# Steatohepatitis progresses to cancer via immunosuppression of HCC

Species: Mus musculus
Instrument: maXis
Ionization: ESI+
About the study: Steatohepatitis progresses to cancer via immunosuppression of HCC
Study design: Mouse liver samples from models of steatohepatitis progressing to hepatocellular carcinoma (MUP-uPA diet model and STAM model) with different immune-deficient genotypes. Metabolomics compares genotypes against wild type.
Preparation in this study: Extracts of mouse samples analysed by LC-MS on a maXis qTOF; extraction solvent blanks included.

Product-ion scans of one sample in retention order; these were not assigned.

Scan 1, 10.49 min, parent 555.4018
555.397	17
553.247	21
412.365	32
411.358	100
373.094	21
372.104	25
371.100	74
355.069	17
299.057	45
285.005	22
243.213	20
225.040	31
223.061	37
217.193	21
207.033	19
203.179	25
189.162	18
179.177	17
179.143	17
175.146	21
163.142	16
145.048	47

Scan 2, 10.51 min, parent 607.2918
607.289	100
605.469	6
605.344	3
604.456	5
535.266	12
533.250	10
523.416	3
477.221	3
462.235	4
461.229	4
449.247	3
447.210	7
432.184	3
419.189	4
357.238	3
341.213	4
340.230	5
339.217	8
328.227	4
327.225	23
253.216	3
184.072	9

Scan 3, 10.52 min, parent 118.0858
118.087	100
100.077	10

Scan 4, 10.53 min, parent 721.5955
718.487	5
718.445	3
381.292	18
379.280	4
366.303	5
365.301	18
364.290	29
363.285	100
351.285	3

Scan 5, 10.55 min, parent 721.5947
719.580	7
719.451	4
718.528	4
718.459	4
685.438	4
381.295	17
379.277	5
365.301	21
364.292	22
363.284	100

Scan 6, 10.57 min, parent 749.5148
749.520	100
747.497	6
746.517	10
707.281	3
704.471	3
570.449	4
436.276	4
435.276	13
423.315	4
407.237	5
395.277	4
392.279	4
391.289	7
382.300	3
381.298	5
366.270	4
365.261	4
343.200	3
337.238	6
277.217	4
203.038	3
189.008	3

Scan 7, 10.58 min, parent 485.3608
485.360	91
483.342	100
483.246	8
482.364	10
444.267	3
382.304	5
359.247	11
337.989	3
313.270	4
287.331	4
258.004	5
250.098	4
209.072	4
203.072	3
189.053	3
140.064	3
138.058	3
137.136	4

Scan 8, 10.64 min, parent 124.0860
124.086	100
122.023	4

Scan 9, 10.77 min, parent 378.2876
378.285	100
376.282	17
376.254	22
360.315	17
359.244	38
357.190	18
349.287	20
341.298	28
341.229	32
341.141	22
339.176	17
337.124	20
306.193	21
251.143	21
222.998	19
199.026	22
185.009	18
155.001	28
153.161	18
109.029	24
105.074	29
79.054	24

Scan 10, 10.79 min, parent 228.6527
227.039	45
217.148	78
213.235	79
205.995	48
204.992	53
186.976	38
171.067	21
163.951	45
153.138	41
136.071	41
133.978	34
133.018	45
120.956	55
119.977	100

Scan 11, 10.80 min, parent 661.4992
661.501	100
659.474	2
658.477	3
658.427	3
611.405	3
607.386	2
556.323	2
482.332	2
384.141	2
354.727	2
348.260	4
347.254	12
338.236	13
338.193	2
337.232	61
223.001	2
104.111	2

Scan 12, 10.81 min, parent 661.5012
661.499	100
659.472	3
659.389	3
658.476	4
551.331	4
348.258	3
347.256	10
338.234	12
337.233	75
314.264	2
225.164	2
204.086	2

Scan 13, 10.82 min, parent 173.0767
173.079	100
155.976	5
133.926	9
130.059	7
84.959	7

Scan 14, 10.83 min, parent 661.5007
661.500	100
659.469	3
659.416	3
658.465	3
348.251	3
347.257	14
338.235	14
337.234	52

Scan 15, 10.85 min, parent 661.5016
661.502	100
659.529	2
659.486	5
658.460	3
496.266	2
348.258	2
347.253	11
339.232	2
338.236	9
337.232	64
187.108	2

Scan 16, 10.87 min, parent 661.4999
661.500	100
659.473	6
658.524	2
658.465	3
646.487	2
551.323	2
524.504	6
472.042	2
391.254	2
381.301	2
347.255	8
339.232	1
338.235	11
337.233	48
216.066	5
184.084	2
133.077	2
107.087	2

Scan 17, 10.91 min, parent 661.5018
661.502	100
659.485	12
659.397	6
659.348	5
658.421	5
608.408	5
604.407	5
551.319	7
524.508	12
495.275	4
481.858	5
439.205	7
391.402	4
369.329	4
364.237	5
347.256	29
338.239	16
337.230	58
337.195	6
294.218	5
216.062	14
111.114	5

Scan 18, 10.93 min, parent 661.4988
661.497	100
659.431	8
658.562	4
658.469	4
657.462	5
607.381	6
551.329	7
524.507	14
496.271	6
465.370	5
388.187	4
349.254	4
347.253	23
338.233	14
337.234	79
336.057	4
286.966	4
281.119	4
227.181	5
218.235	5
216.133	4
216.060	13

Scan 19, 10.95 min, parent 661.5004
661.505	100
659.489	9
659.435	7
643.445	7
622.372	8
608.409	11
552.365	8
537.235	8
496.264	7
439.309	8
416.250	7
384.367	9
383.370	7
360.197	9
349.003	8
348.259	9
347.250	31
338.240	8
337.230	55
192.136	7
184.070	7
135.129	7

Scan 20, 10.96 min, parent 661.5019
661.499	100
659.484	23
659.343	9
658.494	14
628.551	9
608.390	12
607.390	9
597.420	9
551.325	13
524.508	9
495.269	15
444.169	9
348.254	9
338.235	18
337.234	78
327.077	10
307.111	9
283.165	10
248.822	11
233.147	13
216.061	18
184.069	11

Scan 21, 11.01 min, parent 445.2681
445.265	100
443.394	9
443.269	14
427.373	8
425.380	24
390.214	10
373.308	9
323.273	9
294.001	9
276.124	10
264.229	8
258.230	11
226.947	10
216.140	8
203.108	11
189.081	13
184.082	9
177.172	8
165.087	15
135.112	17
121.101	10
107.085	14

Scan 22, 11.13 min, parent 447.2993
447.297	100
445.363	17
430.267	9
429.366	13
428.359	41
427.354	27
417.254	14
403.243	7
401.243	9
389.224	13
346.177	7
245.164	8
231.148	12
230.153	21
216.123	16
215.128	7
205.117	7
203.118	14
202.120	12
188.096	14
186.091	8
165.091	21

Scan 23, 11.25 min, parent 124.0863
124.086	100
107.063	2

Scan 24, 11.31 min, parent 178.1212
178.119	100
171.945	6
162.111	7
155.931	12
135.931	15
128.991	10
122.074	6
119.049	12
91.058	5

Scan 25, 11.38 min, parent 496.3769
496.376	100
494.559	7
494.412	9
494.368	7
480.354	8
478.366	7
436.326	5
397.381	5
354.212	5
326.162	4
298.206	4
270.184	5
268.172	5
254.164	5
235.214	4
230.152	5
218.146	8
217.109	4
202.122	11
198.990	4
161.135	4
82.075	4

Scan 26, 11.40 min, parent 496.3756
496.376	100
494.395	5
493.275	4
480.341	7
453.325	7
452.311	9
436.328	10
398.218	4
377.265	4
335.150	4
326.240	11
312.225	5
310.218	6
284.202	4
254.155	5
228.138	5
227.797	4
218.151	10
188.105	10
187.107	5
147.996	4
109.068	4

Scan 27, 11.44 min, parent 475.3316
473.389	4
473.298	25
473.251	7
459.386	5
457.370	4
434.746	5
417.249	4
259.189	24
258.183	100
243.163	9
231.156	3
219.070	4
216.925	3
215.130	8
200.101	3
199.095	4
196.213	3
196.112	3
191.105	4
163.075	4
149.123	4
116.065	3

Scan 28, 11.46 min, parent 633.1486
633.149	100
631.500	12
631.441	11
567.746	8
465.378	9
431.077	7
374.094	8
373.092	11
357.066	9
356.065	10
324.990	7
301.074	8
300.058	10
299.080	8
287.004	11
268.006	7
244.174	8
225.058	8
223.060	12
216.142	19
184.076	6
158.066	6

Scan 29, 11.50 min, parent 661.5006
661.497	100
659.470	7
659.405	2
658.552	2
658.475	2
658.414	2
608.402	2
607.386	4
496.266	2
495.257	2
483.349	2
439.206	6
347.262	2
288.129	2
269.157	2
251.047	4
224.092	2
215.179	3
210.100	2
194.140	2
137.059	2
124.087	2

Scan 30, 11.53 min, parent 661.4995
661.503	100
659.483	8
659.406	4
658.478	6
658.434	3
620.423	4
617.064	3
607.393	5
590.417	3
551.337	6
495.259	6
467.063	6
439.191	5
383.145	7
359.195	3
327.076	5
321.257	3
299.255	4
234.170	4
167.025	3
155.087	4
102.065	3

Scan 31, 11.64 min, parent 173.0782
173.077	100
155.973	11
146.082	14
132.066	8
130.060	8

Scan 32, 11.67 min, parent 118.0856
118.086	100
117.961	5
117.075	6
116.971	12

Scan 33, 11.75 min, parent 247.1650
247.166	10
241.864	6
230.140	12
228.219	7
213.116	13
204.970	7
133.974	24
124.086	100
124.036	10
117.982	10

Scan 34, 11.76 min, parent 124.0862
124.087	100
84.046	2

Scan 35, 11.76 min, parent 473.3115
473.310	100
471.344	37
471.271	15
457.266	11
455.315	13
450.328	17
418.270	11
417.253	38
414.217	13
406.151	16
398.212	11
373.189	11
361.188	40
305.125	20
286.039	12
284.808	13
263.145	11
249.062	24
231.150	26
229.134	11
135.114	12
97.094	16

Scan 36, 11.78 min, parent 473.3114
473.314	100
471.333	30
471.298	10
470.366	6
470.277	6
427.330	7
417.252	25
373.226	5
369.223	10
361.193	8
305.129	10
258.182	5
257.168	5
257.135	6
255.139	6
231.151	8
223.125	6
214.122	7
199.140	6
187.093	7
173.037	6
134.060	7

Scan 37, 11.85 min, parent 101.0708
101.070	100
98.009	18

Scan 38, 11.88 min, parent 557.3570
557.361	100
555.427	11
554.313	8
489.729	8
487.267	7
458.761	8
420.219	24
419.214	33
377.162	13
365.172	14
359.162	9
353.169	8
351.150	9
337.182	7
313.272	10
284.101	11
259.173	10
240.021	11
162.904	9
153.066	8
142.937	7
109.106	8

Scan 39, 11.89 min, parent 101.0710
101.072	100
98.007	7

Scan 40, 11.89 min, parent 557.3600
557.362	100
468.174	5
421.232	7
420.235	13
419.255	4
419.217	6
418.215	5
401.691	5
377.178	4
371.100	5
369.342	5
354.268	4
342.773	7
326.183	4
285.258	4
225.116	4
215.084	6
196.947	4
189.080	4
185.077	4
163.144	4
145.084	4

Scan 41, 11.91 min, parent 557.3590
557.356	100
555.344	7
555.278	5
554.299	9
553.889	6
542.727	6
541.372	6
540.362	9
538.483	6
419.207	9
381.180	6
377.173	7
365.175	7
347.226	6
342.775	6
337.134	7
323.121	5
313.277	15
290.217	10
248.113	7
158.018	6
133.096	5

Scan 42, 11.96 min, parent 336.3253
336.324	100
303.294	6
298.296	8
288.112	6
266.893	8
249.908	8
215.878	6
206.891	8
202.872	6
189.050	7
177.161	8
167.131	10
162.899	8
117.960	6
95.086	6

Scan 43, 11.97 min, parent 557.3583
557.360	100
540.363	17
508.369	11
482.466	12
447.329	11
420.224	24
415.356	11
415.292	12
349.175	13
337.133	10
315.119	11
313.273	16
293.119	11
286.996	10
245.134	10
234.192	13
229.992	15
202.122	14
200.104	11
184.072	11
145.098	11
140.152	15

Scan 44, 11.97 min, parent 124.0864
124.086	100
83.064	2

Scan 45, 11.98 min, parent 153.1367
153.139	100
141.056	16
135.973	6
123.076	7

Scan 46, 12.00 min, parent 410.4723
410.470	100
408.339	3
408.250	5
406.277	8
368.784	3
326.304	4
311.057	5
289.292	4
284.813	4
247.237	3
231.167	3
224.236	3
209.981	5
202.977	4
184.888	9
169.099	4
161.056	3
150.066	3
141.978	3
113.132	5
95.052	5
85.103	4

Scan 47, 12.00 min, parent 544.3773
544.381	22
542.366	6
542.286	10
541.539	7
541.474	5
541.389	5
528.398	6
502.349	9
470.221	5
278.237	6
240.265	5
218.140	5
217.141	17
216.136	100
216.103	6
201.112	48
193.154	6
192.136	5
187.014	5
186.087	10
172.075	7
170.103	6

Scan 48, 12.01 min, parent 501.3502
501.354	100
498.426	8
498.314	7
482.383	6
480.747	7
459.677	11
458.792	6
415.047	9
404.329	7
375.283	22
375.211	7
319.288	8
272.146	7
243.063	7
235.190	7
226.949	9
218.159	12
199.126	7
185.831	6
170.095	7
162.901	8
109.997	6

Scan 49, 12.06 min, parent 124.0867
124.086	100
124.037	17
123.090	16
123.054	6

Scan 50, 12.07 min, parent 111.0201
111.019	6
109.135	3
109.019	9
107.014	18
106.016	47
100.016	12
97.083	3
97.010	100
88.003	24
84.996	7
78.999	12

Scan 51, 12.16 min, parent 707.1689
707.169	100
705.488	5
704.215	4
663.449	10
607.390	5
495.273	5
447.114	5
431.071	4
374.099	4
373.098	5
372.097	10
361.026	6
357.066	4
356.072	5
355.069	8
313.270	6
301.056	7
300.058	7
299.064	10
285.006	5
226.041	5
184.073	7

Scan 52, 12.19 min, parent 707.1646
707.165	100
705.591	6
705.478	7
704.545	7
704.481	5
704.228	8
663.479	5
447.114	6
439.199	8
431.089	7
383.141	7
373.102	15
371.095	7
357.071	10
356.074	13
355.066	6
313.274	8
301.046	8
287.000	5
225.055	8
223.058	5
184.069	6

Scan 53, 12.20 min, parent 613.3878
613.387	100
611.568	6
611.538	6
611.412	4
610.460	5
579.407	3
575.240	4
572.383	7
571.374	16
571.205	4
502.313	3
500.840	4
434.245	4
353.178	4
351.279	4
312.261	4
299.129	4
271.934	4
271.058	4
257.076	3
188.068	3
186.092	4

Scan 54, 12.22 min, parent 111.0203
107.012	13
106.014	58
100.011	29
98.008	15
97.987	11
97.010	100
96.995	16
93.048	18
88.007	9

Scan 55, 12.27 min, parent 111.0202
106.015	53
100.014	11
98.009	4
97.010	100
88.005	20
79.000	19

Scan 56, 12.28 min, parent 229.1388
229.138	100
204.971	16
200.972	17
190.098	8
186.967	15
184.891	22
182.906	11
173.974	6
163.963	12
142.993	20
129.972	11
120.955	7
119.970	8
105.948	11

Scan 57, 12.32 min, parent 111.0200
109.019	50
106.015	35
105.008	33
100.017	18
98.913	23
98.009	25
97.012	100
92.048	11
89.002	21
88.005	25
79.001	18

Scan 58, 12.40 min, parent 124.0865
124.086	100
101.880	3

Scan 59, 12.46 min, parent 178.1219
178.120	100
153.931	6
151.125	5
139.086	10
136.086	6
135.927	5
119.047	10
96.082	5

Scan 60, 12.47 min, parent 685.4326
685.437	100
683.546	6
683.502	8
683.471	9
682.438	4
667.509	5
664.488	4
648.929	6
547.468	5
437.287	5
400.172	5
350.799	4
339.252	6
315.869	6
309.127	5
271.839	5
184.137	4
174.089	4
168.105	5
125.101	5
123.080	4
89.060	4

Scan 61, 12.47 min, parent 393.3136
393.309	100
313.241	6
308.664	7
304.824	6
303.913	8
288.248	6
281.170	6
270.187	6
269.174	6
268.184	39
253.152	20
227.201	7
225.160	11
223.123	6
194.071	13
185.127	9
173.085	8
170.110	7
155.088	11
152.058	8
147.117	6
123.109	8

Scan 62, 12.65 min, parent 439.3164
439.317	100
437.367	6
437.334	4
406.211	8
399.764	9
398.736	8
372.262	4
367.198	13
353.920	14
342.321	9
272.037	10
252.093	9
203.113	8
187.031	10
185.889	6
177.076	12
177.058	12
173.020	36
145.014	11
141.015	8
135.004	9

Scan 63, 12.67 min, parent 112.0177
109.019	39
106.015	16
104.952	15
101.943	8
101.014	15
100.008	20
98.997	20
98.008	42
97.010	100
88.995	18
88.006	34
83.999	16
